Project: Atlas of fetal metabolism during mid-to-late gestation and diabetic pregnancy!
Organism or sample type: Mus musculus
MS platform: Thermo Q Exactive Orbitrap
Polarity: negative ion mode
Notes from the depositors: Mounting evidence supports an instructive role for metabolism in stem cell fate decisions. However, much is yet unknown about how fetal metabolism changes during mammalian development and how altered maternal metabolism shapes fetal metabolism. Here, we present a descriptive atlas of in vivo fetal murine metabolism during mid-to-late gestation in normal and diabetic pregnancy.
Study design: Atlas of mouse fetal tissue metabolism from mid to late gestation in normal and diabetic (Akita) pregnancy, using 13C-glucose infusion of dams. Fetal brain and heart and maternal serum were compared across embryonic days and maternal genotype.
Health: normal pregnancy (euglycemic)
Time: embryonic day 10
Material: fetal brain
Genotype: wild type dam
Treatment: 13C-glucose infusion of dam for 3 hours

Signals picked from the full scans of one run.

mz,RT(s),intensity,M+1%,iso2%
196.0274,243,1.7e5,9,-
89.0312,243,1.5e5,-,-
89.0447,243,1.5e5,-,-
165.0738,243,9.5e4,-,-
180.0325,243,2.1e4,-,-
84.9498,243,2.0e4,-,-
305.0870,243,1.7e4,-,-
248.0532,243,1.5e4,-,-
178.0425,243,1.5e4,-,-
103.0500,243,1.4e4,-,-
355.0146,243,1.3e4,-,-
182.8962,246,1.0e5,-,-
338.0360,246,8.9e4,-,-
104.0419,246,5.7e4,-,-
82.9527,246,5.4e4,-,-
300.1235,246,2.1e4,-,-
256.9186,246,2.1e4,-,-
216.0866,246,2.1e4,-,-
167.0524,246,2.1e4,-,-
147.0438,246,2.0e4,-,-
182.9268,246,2.0e4,-,-
296.0991,246,1.9e4,-,-
199.0375,246,1.8e4,-,-
199.9982,246,1.7e4,-,-
337.8973,246,1.6e4,-,-
260.0588,246,1.2e4,-,-
180.0654,246,1.1e4,-,-
185.0555,246,1.0e4,-,-
92.0417,249,1.2e5,-,-
183.0414,249,6.4e4,-,-
90.0036,249,5.9e4,-,-
187.0476,249,4.1e4,-,-
148.0600,249,4.1e4,-,-
165.9967,249,3.3e4,-,-
261.0212,249,3.3e4,-,-
260.1284,249,2.3e4,-,-
94.9915,249,2.2e4,-,-
169.0859,249,2.1e4,-,-
92.0376,249,2.0e4,-,-
375.1584,249,1.9e4,-,-
243.0612,249,1.7e4,-,-
300.1443,249,1.6e4,-,-
460.1746,249,1.3e4,-,-
177.9536,249,1.3e4,-,-
92.0435,253,1.6e5,-,-
92.0101,253,1.5e5,-,-
89.0187,253,1.1e5,-,-
164.0340,253,5.5e4,-,-
245.0770,253,5.2e4,-,-
150.0215,253,3.1e4,-,-
184.9345,253,2.3e4,-,-
350.1081,253,2.0e4,-,-
193.0496,253,1.7e4,-,-
448.1745,253,1.7e4,-,-
125.0229,253,1.4e4,-,-
261.1489,253,1.3e4,-,-
177.9919,253,1.1e4,-,-
239.0390,256,1.6e5,-,-
288.9852,256,1.6e5,11,-
270.9747,256,9.0e4,-,-
94.0372,256,8.3e4,-,-
291.9953,256,5.5e4,-,-
317.0161,256,4.6e4,-,-
233.0830,256,4.6e4,-,-
238.0428,256,4.0e4,-,-
178.0245,256,3.2e4,-,-
273.9847,256,3.0e4,-,-
115.0192,256,2.9e4,-,-
137.0230,256,2.8e4,-,-
166.0780,256,2.8e4,-,-
334.0260,256,2.5e4,-,-
266.0098,256,2.2e4,-,-
365.0868,256,2.0e4,-,-
192.9969,256,1.9e4,-,-
166.0647,256,1.8e4,-,-
133.0299,256,1.7e4,-,-
236.0927,256,1.7e4,-,-
174.0395,256,1.5e4,-,-
211.0074,256,1.4e4,-,-
103.0275,256,1.4e4,-,-
253.0797,256,1.2e4,-,-
92.0425,259,1.7e5,-,-
188.0440,259,1.6e5,-,-
186.0442,259,1.6e5,-,-
92.0092,259,1.6e5,-,-
189.0476,259,1.2e5,-,-
89.0114,259,1.2e5,12,33
189.0542,259,9.7e4,-,-
224.0213,259,9.6e4,-,-
89.0275,259,8.7e4,-,-
162.0216,259,8.6e4,-,-
193.0609,259,6.3e4,-,-
359.1237,259,4.9e4,-,-
222.0148,259,4.5e4,-,-
133.0507,259,4.1e4,-,-
287.9889,259,3.8e4,-,-
363.0803,259,3.7e4,32,-
382.0522,259,3.4e4,-,-
94.9543,259,2.8e4,-,-
223.0383,259,2.8e4,-,-
